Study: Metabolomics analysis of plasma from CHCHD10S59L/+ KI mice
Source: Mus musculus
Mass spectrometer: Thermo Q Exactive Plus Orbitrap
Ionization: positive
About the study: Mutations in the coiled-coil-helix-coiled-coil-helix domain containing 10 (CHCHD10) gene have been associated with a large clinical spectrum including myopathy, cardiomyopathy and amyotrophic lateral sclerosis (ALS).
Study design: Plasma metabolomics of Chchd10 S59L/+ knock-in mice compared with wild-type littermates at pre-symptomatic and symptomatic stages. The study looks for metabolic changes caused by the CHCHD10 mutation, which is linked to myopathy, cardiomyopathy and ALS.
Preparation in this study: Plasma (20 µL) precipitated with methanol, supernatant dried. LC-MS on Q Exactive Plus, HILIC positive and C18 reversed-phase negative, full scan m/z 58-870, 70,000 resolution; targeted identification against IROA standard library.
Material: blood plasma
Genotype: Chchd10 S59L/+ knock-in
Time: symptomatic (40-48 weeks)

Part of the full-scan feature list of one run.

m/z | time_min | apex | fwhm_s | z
714.606 | 1.13 | 1.1e6 | 4 | 1
203.180 | 1.13 | 5.8e5 | 5 | -
628.197 | 1.13 | 4.5e5 | 2 | -
605.480 | 1.13 | 4.4e5 | 4 | -
219.211 | 1.13 | 4.4e5 | 5 | -
588.501 | 1.13 | 3.9e5 | 3 | -
633.511 | 1.13 | 3.7e5 | 3 | -
685.559 | 1.13 | 3.5e5 | 3 | 1
287.274 | 1.13 | 3.3e5 | 5 | -
397.348 | 1.13 | 3.1e5 | 5 | -
217.196 | 1.13 | 3.1e5 | 4 | -
806.617 | 1.13 | 3.0e5 | 3 | -
162.055 | 1.13 | 2.9e5 | 4 | -
311.186 | 1.13 | 2.6e5 | 3 | -
615.370 | 1.13 | 2.0e6 | 3 | 1
315.196 | 1.13 | 1.4e6 | 6 | 1
243.211 | 1.13 | 1.0e6 | 5 | 1
128.063 | 1.13 | 6.1e5 | 7 | -
141.070 | 1.13 | 4.7e5 | 6 | -
397.384 | 1.13 | 4.3e5 | 6 | -
631.496 | 1.13 | 3.0e5 | 4 | -
576.467 | 1.13 | 3.0e5 | 2 | -
325.202 | 1.13 | 2.9e5 | 3 | -
631.365 | 1.13 | 2.7e5 | 2 | -
209.118 | 1.13 | 2.7e5 | 4 | -
589.484 | 1.13 | 2.7e5 | 3 | -
754.600 | 1.14 | 2.1e6 | 4 | 1
335.223 | 1.14 | 2.1e6 | 7 | 1
752.584 | 1.14 | 1.1e6 | 4 | 1
621.313 | 1.14 | 1.0e6 | 3 | 1
739.609 | 1.14 | 7.8e5 | 4 | -
784.575 | 1.14 | 7.5e5 | 4 | 1
648.392 | 1.14 | 7.0e5 | 3 | 1
733.543 | 1.14 | 7.0e5 | 3 | 1
638.339 | 1.14 | 6.9e5 | 3 | 1
261.186 | 1.14 | 6.3e5 | 3 | -
701.553 | 1.14 | 5.7e5 | 3 | 1
778.597 | 1.14 | 5.6e5 | 4 | 1
717.548 | 1.14 | 5.2e5 | 4 | 1
786.591 | 1.14 | 4.8e5 | 3 | 1
339.290 | 1.14 | 4.7e5 | 5 | -
668.548 | 1.14 | 4.6e5 | 3 | -
640.518 | 1.14 | 4.6e5 | 3 | 1
750.568 | 1.14 | 3.9e5 | 3 | -
800.571 | 1.14 | 3.7e5 | 3 | -
297.186 | 1.14 | 3.2e5 | 2 | -
607.496 | 1.14 | 3.2e5 | 3 | 1
554.459 | 1.14 | 2.9e5 | 3 | -
313.181 | 1.14 | 2.9e5 | 4 | -
249.149 | 1.14 | 2.8e5 | 4 | -
766.563 | 1.14 | 2.8e5 | 4 | -
590.483 | 1.14 | 2.7e5 | 3 | -
682.366 | 1.14 | 1.4e6 | 3 | 1
349.202 | 1.14 | 1.4e6 | 5 | 1
347.186 | 1.14 | 1.0e6 | 5 | -
770.594 | 1.14 | 9.3e5 | 5 | 1
352.221 | 1.14 | 7.5e5 | 6 | -
703.569 | 1.14 | 5.8e5 | 4 | 1
371.102 | 1.14 | 5.6e5 | 3 | -
215.180 | 1.14 | 5.1e5 | 5 | -
661.558 | 1.14 | 4.7e5 | 4 | -
735.555 | 1.14 | 4.2e5 | 3 | -
329.176 | 1.14 | 4.0e5 | 4 | -
749.537 | 1.14 | 3.1e5 | 2 | -
557.458 | 1.14 | 3.0e5 | 3 | -
283.206 | 1.14 | 2.8e5 | 4 | -
381.192 | 1.14 | 2.8e5 | 5 | -
743.563 | 1.14 | 2.7e5 | 3 | -
408.370 | 1.14 | 2.6e5 | 3 | -
666.533 | 1.14 | 5.0e5 | 3 | -
606.479 | 1.14 | 3.9e5 | 3 | -
598.485 | 1.14 | 3.9e5 | 2 | -
313.275 | 1.14 | 3.7e5 | 4 | -
223.064 | 1.14 | 3.4e5 | 4 | -
642.532 | 1.14 | 3.3e5 | 3 | -
439.322 | 1.14 | 3.1e5 | 3 | -
626.481 | 1.14 | 2.6e5 | 2 | -
472.335 | 1.15 | 2.1e6 | 3 | 1
431.180 | 1.15 | 1.5e6 | 3 | 1
419.317 | 1.15 | 1.2e6 | 3 | 1
391.285 | 1.15 | 8.5e5 | 5 | -
380.338 | 1.15 | 6.9e5 | 3 | -
337.025 | 1.15 | 4.1e5 | 2 | -
544.365 | 1.15 | 8.6e5 | 3 | 1
484.307 | 1.16 | 1.1e6 | 3 | -
460.296 | 1.16 | 5.5e5 | 3 | -
430.289 | 1.16 | 4.8e5 | 3 | -
463.379 | 1.16 | 4.5e5 | 2 | -
363.312 | 1.16 | 4.3e5 | 2 | -
183.102 | 1.16 | 3.2e5 | 3 | -
488.327 | 1.16 | 3.0e5 | 3 | -
273.258 | 1.16 | 2.7e5 | 4 | -
201.164 | 1.16 | 5.6e5 | 7 | -
395.244 | 1.16 | 4.9e5 | 4 | -
435.396 | 1.17 | 9.5e5 | 3 | -
365.197 | 1.17 | 8.6e5 | 5 | -
172.116 | 1.17 | 5.4e5 | 3 | -
229.123 | 1.17 | 4.3e5 | 2 | -
461.400 | 1.17 | 3.7e5 | 2 | -
400.331 | 1.17 | 3.2e5 | 2 | -
305.176 | 1.17 | 2.7e5 | 3 | -
169.086 | 1.17 | 1.4e6 | 4 | -
445.369 | 1.17 | 1.3e6 | 5 | 1
367.213 | 1.17 | 8.9e5 | 6 | -
129.070 | 1.17 | 8.7e5 | 11 | -
513.286 | 1.17 | 7.2e5 | 3 | -
424.365 | 1.17 | 7.0e5 | 3 | -
452.395 | 1.17 | 5.8e5 | 1 | -
500.302 | 1.17 | 5.0e5 | 2 | -
273.186 | 1.17 | 5.0e5 | 4 | -
97.029 | 1.17 | 4.4e5 | 2 | -
281.248 | 1.17 | 3.8e5 | 2 | -
190.123 | 1.17 | 3.7e5 | 2 | -
648.630 | 1.17 | 3.5e5 | 2 | -
69.070 | 1.17 | 2.9e5 | 3 | -
507.273 | 1.18 | 1.7e6 | 5 | -
326.233 | 1.18 | 1.5e6 | 3 | -
385.348 | 1.18 | 1.3e6 | 8 | -
103.055 | 1.18 | 1.2e6 | 6 | -
104.063 | 1.18 | 1.1e6 | 3 | -
333.170 | 1.18 | 9.6e5 | 4 | -
165.091 | 1.18 | 9.5e5 | 7 | -
321.243 | 1.18 | 8.7e5 | 3 | -
694.580 | 1.18 | 7.6e5 | 3 | 1
247.133 | 1.18 | 6.8e5 | 3 | -
233.227 | 1.18 | 5.6e5 | 6 | -
249.113 | 1.18 | 4.9e5 | 4 | -
312.218 | 1.18 | 4.4e5 | 2 | -
199.112 | 1.18 | 4.4e5 | 3 | -
177.091 | 1.18 | 4.1e5 | 6 | -
364.205 | 1.18 | 3.9e5 | 2 | -
193.086 | 1.18 | 3.6e5 | 4 | -
574.449 | 1.18 | 3.6e5 | 3 | -
299.259 | 1.18 | 3.3e5 | 2 | -
381.316 | 1.18 | 3.1e5 | 1 | -
159.081 | 1.18 | 3.0e5 | 5 | -
137.060 | 1.18 | 2.8e5 | 1 | -
499.270 | 1.18 | 2.2e6 | 4 | 1
478.464 | 1.18 | 1.6e6 | 2 | 1
543.345 | 1.18 | 9.7e5 | 3 | -
638.517 | 1.18 | 9.0e5 | 2 | 1
221.118 | 1.18 | 7.8e5 | 4 | -
292.228 | 1.18 | 7.6e5 | 2 | -
217.159 | 1.18 | 5.3e5 | 6 | -
464.448 | 1.18 | 4.6e5 | 2 | -
481.260 | 1.18 | 4.5e5 | 4 | -
546.344 | 1.18 | 4.4e5 | 2 | -
485.012 | 1.18 | 4.3e5 | 2 | -
281.191 | 1.18 | 4.3e5 | 2 | -
167.071 | 1.18 | 4.2e5 | 4 | -
205.159 | 1.18 | 3.7e5 | 3 | -
185.133 | 1.18 | 3.1e5 | 6 | -
327.232 | 1.18 | 1.4e6 | 2 | -
280.236 | 1.18 | 1.4e6 | 2 | -
238.144 | 1.18 | 1.1e6 | 2 | -
399.327 | 1.18 | 1.0e6 | 3 | -
187.097 | 1.18 | 1.0e6 | 3 | -
379.249 | 1.18 | 7.9e5 | 3 | -
129.091 | 1.18 | 7.8e5 | 3 | -
207.123 | 1.18 | 6.6e5 | 3 | -
323.259 | 1.18 | 6.4e5 | 2 | -
305.248 | 1.18 | 5.9e5 | 3 | -
221.154 | 1.18 | 5.9e5 | 2 | -
223.170 | 1.18 | 5.5e5 | 4 | -
85.029 | 1.18 | 5.4e5 | 5 | -
325.217 | 1.18 | 5.0e5 | 3 | -
73.029 | 1.18 | 4.4e5 | 2 | -
289.217 | 1.18 | 4.1e5 | 2 | -
436.400 | 1.18 | 3.2e5 | 3 | -
307.264 | 1.18 | 3.0e5 | 2 | -
354.374 | 1.19 | 2.2e6 | 2 | 1
328.249 | 1.19 | 1.4e6 | 3 | -
252.160 | 1.19 | 1.4e6 | 2 | -
307.227 | 1.19 | 1.3e6 | 2 | -
256.155 | 1.19 | 1.2e6 | 2 | -
217.123 | 1.19 | 1.2e6 | 3 | -
235.170 | 1.19 | 1.0e6 | 4 | -
235.133 | 1.19 | 9.0e5 | 2 | -
396.421 | 1.19 | 8.0e5 | 3 | -
263.201 | 1.19 | 7.8e5 | 3 | -
219.175 | 1.19 | 7.6e5 | 7 | -
285.222 | 1.19 | 7.4e5 | 2 | -
211.133 | 1.19 | 7.3e5 | 3 | -
259.206 | 1.19 | 6.5e5 | 7 | -
395.223 | 1.19 | 6.1e5 | 2 | -
205.123 | 1.19 | 6.1e5 | 7 | -
234.149 | 1.19 | 6.0e5 | 2 | -
81.034 | 1.19 | 5.9e5 | 3 | -
409.388 | 1.19 | 5.4e5 | 1 | -
301.181 | 1.19 | 5.4e5 | 3 | -
143.086 | 1.19 | 5.2e5 | 7 | -
382.406 | 1.19 | 5.0e5 | 3 | -
88.022 | 1.19 | 4.7e5 | 1 | -
265.217 | 1.19 | 4.5e5 | 3 | -
203.107 | 1.19 | 4.4e5 | 3 | -
231.160 | 1.19 | 4.2e5 | 5 | -
157.123 | 1.19 | 4.1e5 | 4 | -
233.154 | 1.19 | 4.0e5 | 5 | -
485.579 | 1.19 | 3.9e5 | 2 | -
276.205 | 1.19 | 3.2e5 | 5 | -
